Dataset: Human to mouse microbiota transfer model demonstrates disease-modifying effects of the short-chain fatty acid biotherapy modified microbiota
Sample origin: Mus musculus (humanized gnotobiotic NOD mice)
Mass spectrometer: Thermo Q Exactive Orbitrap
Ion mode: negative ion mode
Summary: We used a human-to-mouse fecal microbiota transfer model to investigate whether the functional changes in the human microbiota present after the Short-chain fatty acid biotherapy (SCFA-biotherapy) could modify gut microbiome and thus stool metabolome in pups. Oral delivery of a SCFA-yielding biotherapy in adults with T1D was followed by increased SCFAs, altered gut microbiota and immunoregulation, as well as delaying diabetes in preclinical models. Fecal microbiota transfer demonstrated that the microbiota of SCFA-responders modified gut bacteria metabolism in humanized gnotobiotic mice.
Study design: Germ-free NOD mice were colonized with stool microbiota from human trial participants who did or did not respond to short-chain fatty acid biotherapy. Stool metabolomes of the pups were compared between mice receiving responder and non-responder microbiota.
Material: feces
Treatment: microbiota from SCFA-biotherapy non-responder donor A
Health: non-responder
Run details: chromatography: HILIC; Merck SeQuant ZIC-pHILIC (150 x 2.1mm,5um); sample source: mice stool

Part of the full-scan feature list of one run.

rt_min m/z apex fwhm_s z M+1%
11.22 152.035 3.8e5 23 - -
11.22 243.062 3.0e5 16 - -
11.22 366.166 2.8e5 10 - -
11.22 186.089 2.5e5 11 - -
11.22 217.082 2.5e5 21 - -
11.23 319.061 1.2e6 16 - -
11.23 167.002 9.7e5 15 - -
11.23 446.178 8.6e5 16 1 23
11.23 252.088 8.0e5 46 - -
11.23 427.140 7.3e5 11 - -
11.23 347.114 6.2e5 28 - -
11.23 178.044 4.7e5 18 - -
11.23 320.173 4.3e5 15 - -
11.23 184.025 3.4e5 24 - -
11.23 327.156 2.6e5 19 - -
11.23 301.125 2.6e5 29 - -
11.23 272.113 2.3e5 62 - -
11.25 202.018 2.3e6 15 1 10
11.25 269.114 1.0e6 25 - -
11.25 281.114 4.8e5 23 - -
11.25 391.123 3.5e5 37 - -
11.25 179.002 2.7e5 11 - -
11.25 215.067 2.4e5 32 - -
11.26 157.051 2.4e6 26 - -
11.26 165.077 1.6e6 16 - -
11.26 306.120 9.4e5 102 - -
11.26 578.219 5.4e5 16 - -
11.26 161.082 3.3e5 17 - -
11.26 113.061 3.0e5 25 - -
11.26 422.137 3.0e5 31 - -
11.26 339.071 2.5e5 14 - -
11.26 311.076 2.4e5 30 - -
11.26 315.071 2.4e5 20 - -
11.28 159.038 6.3e5 19 - -
11.28 222.098 3.3e5 19 - -
11.28 280.094 3.0e5 37 - -
11.28 261.098 2.9e5 92 - -
11.28 289.128 2.6e5 20 - -
11.29 189.088 1.2e6 24 - -
11.29 449.129 7.5e5 29 1 32
11.29 180.028 6.5e5 18 - -
11.29 236.114 5.8e5 15 - -
11.29 347.096 2.9e5 35 - -
11.29 363.108 2.2e5 10 - -
11.31 421.135 1.2e6 36 - -
11.31 180.059 6.5e5 26 - -
11.31 188.056 5.5e5 25 - -
11.31 399.176 4.4e5 31 - -
11.31 171.066 3.5e5 19 - -
11.31 292.080 2.9e5 6 - -
11.31 156.078 2.8e5 12 - -
11.31 220.021 2.4e5 11 - -
11.31 395.098 2.3e5 46 - -
11.32 253.093 2.5e6 17 - -
11.32 365.135 5.8e5 19 - -
11.32 176.002 4.5e5 13 - -
11.32 357.225 3.8e5 25 - -
11.32 355.150 2.7e5 34 - -
11.32 397.187 2.3e5 5 - -
11.34 205.035 9.2e5 24 - -
11.34 153.019 5.6e5 16 - -
11.34 154.057 3.9e5 14 - -
11.34 366.137 2.7e5 30 - -
11.34 140.035 2.4e5 17 - -
11.34 273.097 2.4e5 43 - -
11.35 201.052 2.1e6 16 1 10
11.35 210.077 1.1e6 17 - -
11.35 262.072 1.0e6 18 - -
11.35 355.103 8.4e5 17 - -
11.35 292.167 6.7e5 16 - -
11.35 245.103 4.1e5 29 - -
11.37 300.121 1.2e6 36 - -
11.37 168.067 3.9e5 18 - -
11.37 294.060 2.9e5 36 - -
11.37 188.093 2.5e5 19 - -
11.37 430.097 2.4e5 17 - -
11.38 282.029 7.1e5 14 - -
11.38 359.230 4.1e5 34 - -
11.38 172.098 3.8e5 38 - -
11.38 219.099 3.6e5 42 - -
11.38 259.166 3.6e5 17 - -
11.38 85.029 2.3e5 45 - -
11.40 343.117 3.1e5 15 - -
11.40 193.035 2.3e5 16 - -
11.41 329.219 1.1e6 37 1 18
11.41 150.056 4.6e5 15 - -
11.41 273.134 4.4e5 18 - -
11.41 130.051 2.3e5 12 - -
11.41 340.104 2.2e5 10 - -
11.43 408.116 1.8e6 20 1 26
11.43 155.046 1.5e6 16 - -
11.43 432.150 5.6e5 58 - -
11.43 255.087 5.2e5 31 - -
11.43 327.071 3.7e5 75 - -
11.43 219.087 3.4e5 33 - -
11.43 162.049 2.3e5 28 - -
11.44 239.092 2.1e6 36 - -
11.44 278.125 1.0e6 33 - -
11.44 184.073 5.8e5 15 - -
11.44 349.114 4.1e5 25 - -
